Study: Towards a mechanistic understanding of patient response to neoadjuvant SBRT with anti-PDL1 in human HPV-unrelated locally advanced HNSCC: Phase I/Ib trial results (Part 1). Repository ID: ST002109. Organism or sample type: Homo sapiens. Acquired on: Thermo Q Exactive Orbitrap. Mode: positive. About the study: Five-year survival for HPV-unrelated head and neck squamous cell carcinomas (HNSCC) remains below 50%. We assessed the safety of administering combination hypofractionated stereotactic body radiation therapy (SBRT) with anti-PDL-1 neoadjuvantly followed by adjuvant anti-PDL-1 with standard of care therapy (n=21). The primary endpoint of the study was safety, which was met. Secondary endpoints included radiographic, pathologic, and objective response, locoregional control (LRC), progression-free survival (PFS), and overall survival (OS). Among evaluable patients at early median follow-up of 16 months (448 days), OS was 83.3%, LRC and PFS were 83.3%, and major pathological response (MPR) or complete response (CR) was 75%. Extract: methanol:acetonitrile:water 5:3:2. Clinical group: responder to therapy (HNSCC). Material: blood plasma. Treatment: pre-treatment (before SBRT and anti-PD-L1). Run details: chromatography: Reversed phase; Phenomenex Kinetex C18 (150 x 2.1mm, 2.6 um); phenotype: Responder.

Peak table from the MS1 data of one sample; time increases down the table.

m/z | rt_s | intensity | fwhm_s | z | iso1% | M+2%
190.107 | 10 | 3.0e4 | 10 | - | - | -
94.066 | 10 | 2.9e4 | 3 | - | - | -
359.028 | 10 | 2.9e4 | 3 | - | - | -
168.055 | 10 | 2.9e4 | 6 | - | - | -
632.191 | 10 | 2.9e4 | 4 | - | - | -
111.064 | 10 | 2.9e4 | 6 | - | - | -
157.050 | 10 | 2.6e4 | 6 | - | - | -
127.967 | 10 | 2.6e4 | 3 | - | - | -
203.053 | 10 | 2.6e4 | 6 | - | - | -
117.935 | 10 | 2.5e4 | 3 | - | - | -
204.123 | 10 | 2.3e4 | 3 | - | - | -
208.097 | 11 | 3.0e4 | 7 | - | - | -
129.091 | 11 | 2.9e4 | 28 | - | - | -
152.082 | 11 | 2.6e4 | 5 | - | - | -
165.983 | 11 | 2.6e4 | 8 | - | - | -
148.097 | 11 | 2.3e4 | 4 | - | - | -
200.201 | 11 | 2.4e4 | 4 | - | - | -
140.996 | 13 | 3.1e4 | 6 | - | - | -
99.014 | 13 | 2.9e4 | 2 | - | - | -
129.979 | 13 | 2.8e4 | 8 | - | - | -
107.086 | 13 | 2.6e4 | 13 | - | - | -
141.102 | 13 | 2.2e4 | 4 | - | - | -
94.547 | 15 | 2.5e4 | 4 | - | - | -
129.055 | 15 | 2.3e5 | 4 | - | - | -
174.076 | 15 | 3.0e4 | 6 | - | - | -
297.242 | 15 | 2.9e4 | 2 | - | - | -
150.077 | 15 | 2.8e4 | 2 | - | - | -
241.179 | 15 | 2.6e4 | 5 | - | - | -
118.066 | 15 | 2.6e4 | 5 | - | - | -
537.167 | 15 | 2.6e4 | 9 | - | - | -
595.135 | 15 | 2.5e4 | 5 | - | - | -
521.118 | 15 | 2.5e4 | 8 | - | - | -
152.107 | 15 | 2.5e4 | 2 | - | - | -
658.225 | 15 | 2.4e4 | 4 | - | - | -
253.216 | 15 | 2.7e4 | 4 | - | - | -
133.101 | 15 | 2.7e4 | 20 | - | - | -
118.058 | 15 | 2.2e4 | 5 | - | - | -
159.964 | 17 | 2.5e4 | 7 | - | - | -
143.082 | 17 | 2.5e4 | 17 | - | - | -
111.064 | 17 | 2.2e4 | 2 | - | - | -
73.533 | 17 | 3.0e4 | 11 | - | - | -
113.108 | 18 | 2.3e4 | 3 | - | - | -
163.112 | 18 | 2.2e4 | 4 | - | - | -
220.954 | 18 | 3.5e4 | 19 | - | - | -
171.076 | 18 | 3.2e4 | 19 | - | - | -
157.050 | 18 | 2.8e4 | 16 | - | - | -
204.123 | 18 | 2.8e4 | 6 | - | - | -
208.097 | 18 | 2.8e4 | 7 | - | - | -
115.087 | 18 | 2.8e4 | 15 | - | - | -
331.284 | 18 | 2.8e4 | 12 | - | - | -
613.163 | 18 | 2.6e4 | 11 | - | - | -
181.988 | 18 | 2.6e4 | 6 | - | - | -
215.164 | 18 | 2.6e4 | 4 | - | - | -
357.066 | 18 | 2.5e4 | 2 | - | - | -
205.107 | 18 | 2.5e4 | 7 | - | - | -
182.118 | 18 | 2.3e4 | 4 | - | - | -
172.170 | 19 | 2.6e4 | 19 | - | - | -
297.242 | 19 | 2.5e4 | 4 | - | - | -
169.097 | 19 | 2.2e4 | 7 | - | - | -
539.145 | 19 | 3.2e4 | 7 | - | - | -
94.066 | 19 | 3.0e4 | 17 | - | - | -
88.113 | 19 | 2.8e4 | 2 | - | - | -
174.957 | 19 | 2.7e4 | 2 | - | - | -
99.014 | 19 | 2.6e4 | 4 | - | - | -
214.004 | 19 | 2.4e4 | 9 | - | - | -
125.024 | 19 | 2.4e4 | 6 | - | - | -
193.122 | 19 | 2.4e4 | 4 | - | - | -
129.055 | 19 | 2.3e5 | 5 | - | - | -
103.087 | 19 | 2.9e4 | 9 | - | - | -
201.148 | 19 | 2.8e4 | 22 | - | - | -
169.046 | 19 | 2.7e4 | 4 | - | - | -
447.099 | 19 | 2.5e4 | 9 | - | - | -
190.107 | 20 | 2.7e4 | 6 | - | - | -
168.055 | 20 | 2.7e4 | 10 | - | - | -
75.045 | 20 | 2.7e4 | 4 | - | - | -
224.128 | 20 | 2.5e4 | 6 | - | - | -
436.166 | 20 | 2.5e4 | 4 | - | - | -
126.046 | 20 | 2.2e4 | 4 | - | - | -
164.107 | 20 | 2.2e4 | 4 | - | - | -
95.050 | 20 | 2.1e4 | 4 | - | - | -
165.055 | 21 | 2.5e4 | 12 | - | - | -
85.048 | 21 | 2.1e4 | 2 | - | - | -
263.149 | 21 | 2.4e4 | 3 | - | - | -
134.060 | 22 | 2.2e4 | 2 | - | - | -
129.979 | 23 | 2.1e4 | 2 | - | - | -
179.092 | 24 | 2.2e4 | 2 | - | - | -
89.072 | 24 | 3.1e4 | 20 | - | - | -
144.037 | 24 | 2.4e4 | 7 | - | - | -
129.055 | 25 | 2.3e5 | 4 | - | - | -
159.065 | 25 | 3.4e4 | 12 | - | - | -
221.117 | 25 | 3.1e4 | 14 | - | - | -
237.221 | 25 | 2.5e4 | 5 | - | - | -
131.061 | 25 | 2.3e4 | 7 | - | - | -
215.164 | 25 | 2.2e4 | 5 | - | - | -
331.284 | 25 | 3.0e4 | 6 | - | - | -
99.014 | 25 | 2.7e4 | 6 | - | - | -
174.076 | 25 | 2.6e4 | 9 | - | - | -
113.108 | 25 | 2.5e4 | 6 | - | - | -
152.082 | 25 | 2.4e4 | 4 | - | - | -
521.118 | 25 | 2.0e4 | 4 | - | - | -
